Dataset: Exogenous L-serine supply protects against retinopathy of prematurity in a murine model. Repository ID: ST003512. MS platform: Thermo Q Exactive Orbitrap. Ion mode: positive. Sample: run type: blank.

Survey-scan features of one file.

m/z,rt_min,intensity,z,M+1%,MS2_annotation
119.9935,2.99,4.5e6,1,2,
240.9947,2.99,3.8e6,1,5,
235.1796,2.99,1.2e6,1,14,
195.9370,2.99,1.2e6,-,-,
138.0038,2.99,9.6e5,-,-,
306.9102,2.99,4.6e5,1,5,
228.1950,2.99,4.3e5,1,20,
159.0647,2.99,2.6e5,-,-,
158.1534,2.99,2.4e5,-,-,
172.1690,2.99,2.3e5,-,-,
236.1119,2.99,2.2e5,-,-,
239.1268,2.99,2.1e5,1,12,
276.1431,2.99,1.9e5,-,-,
197.9328,2.99,1.8e5,-,-,
277.1789,2.99,1.5e5,1,17,
89.0213,2.99,1.1e5,-,-,
165.0541,2.99,1.1e5,-,-,
303.9153,2.99,1.0e5,-,-,
241.9940,2.99,1.0e5,-,-,
271.9810,2.99,8.0e4,-,-,
139.9996,2.99,7.9e4,-,-,
295.1894,2.99,7.0e4,-,-,
219.1371,2.99,6.4e4,-,-,
151.9651,2.99,6.1e4,-,-,
193.1580,2.99,6.1e4,-,-,
71.9908,2.99,6.1e4,-,-,
542.9038,2.99,5.8e4,-,-,
262.1428,2.99,5.5e4,-,-,
209.1528,2.99,5.5e4,-,-,
305.9130,2.99,5.4e4,-,-,
285.9967,2.99,5.3e4,-,-,
72.9986,2.99,5.3e4,-,-,
311.1839,3.02,1.6e5,-,-,
163.0748,3.02,1.4e5,-,-,
88.0372,3.02,1.3e5,-,-,
161.0955,3.02,1.2e5,-,-,
500.3777,3.02,9.5e4,1,24,
239.0297,3.02,8.5e4,-,-,
203.1058,3.02,6.5e4,-,-,
192.1375,3.02,5.7e4,-,-,
181.1217,3.02,5.3e4,-,-,
167.9931,3.04,7.4e5,1,6,
442.3360,3.04,1.5e5,1,26,
279.0923,3.04,1.2e5,-,-,
95.0858,3.04,9.1e4,-,-,
91.0546,3.04,8.3e4,-,-,
238.0984,3.06,1.2e6,1,12,C13H16ClNO [M+H]+
123.0803,3.06,2.4e5,1,6,
384.2943,3.06,1.4e5,1,16,
118.0651,3.06,1.4e5,-,-,
183.0774,3.06,7.2e4,-,-,
125.0151,3.06,7.2e4,-,-,
121.1011,3.06,5.4e4,-,-,
111.0805,3.06,5.4e4,-,-,
174.1305,3.08,1.2e5,-,-,
217.1063,3.08,7.6e4,-,-,
139.1352,3.11,5.4e5,1,8,
149.0593,3.11,3.0e5,1,7,
96.0811,3.11,2.0e5,-,-,
140.1430,3.11,1.2e5,-,-,
367.2676,3.11,1.1e5,-,-,
277.0784,3.11,8.5e4,-,-,
341.0401,3.11,5.8e4,-,-,
309.2259,3.15,5.5e5,1,13,
207.1583,3.15,3.0e5,1,10,
172.0962,3.15,1.1e5,-,-,
171.1486,3.17,5.2e5,1,8,
163.1323,3.17,1.5e5,1,8,
201.1015,3.17,1.2e5,-,-,
234.1327,3.19,5.3e5,1,9,
259.9810,3.19,5.7e4,-,-,
162.0400,3.22,7.2e4,-,-,
233.1164,3.22,6.7e4,-,-,
109.1013,3.24,1.0e5,-,-,
97.0651,3.24,6.4e4,-,-,
172.1326,3.24,5.5e4,-,-,
251.1843,3.26,7.9e5,1,11,
183.1009,3.28,2.7e5,1,7,
207.1233,3.28,1.1e5,-,-,
73.0653,3.32,2.8e5,-,-,
103.9553,3.32,2.1e5,-,-,
237.9102,3.32,1.6e5,1,6,
149.1168,3.32,1.2e5,-,-,
233.9139,3.35,8.8e5,-,-,
221.1098,3.35,2.0e5,1,10,
226.1793,3.37,6.3e5,1,12,
101.0712,3.37,3.5e5,-,-,
244.1897,3.37,2.7e5,1,12,
73.0765,3.37,2.2e5,-,-,
75.0558,3.37,1.1e5,-,-,
87.0557,3.37,9.6e4,-,-,
102.0664,3.37,9.4e4,-,-,
113.0710,3.37,9.3e4,-,-,
89.0713,3.37,5.9e4,-,-,
193.1428,3.39,8.6e5,1,7,
128.0527,3.39,7.4e5,1,5,
88.0219,3.39,7.2e5,-,-,
189.0571,3.39,6.0e5,1,6,
98.0715,3.39,5.9e5,-,-,
393.2844,3.39,3.0e5,1,17,
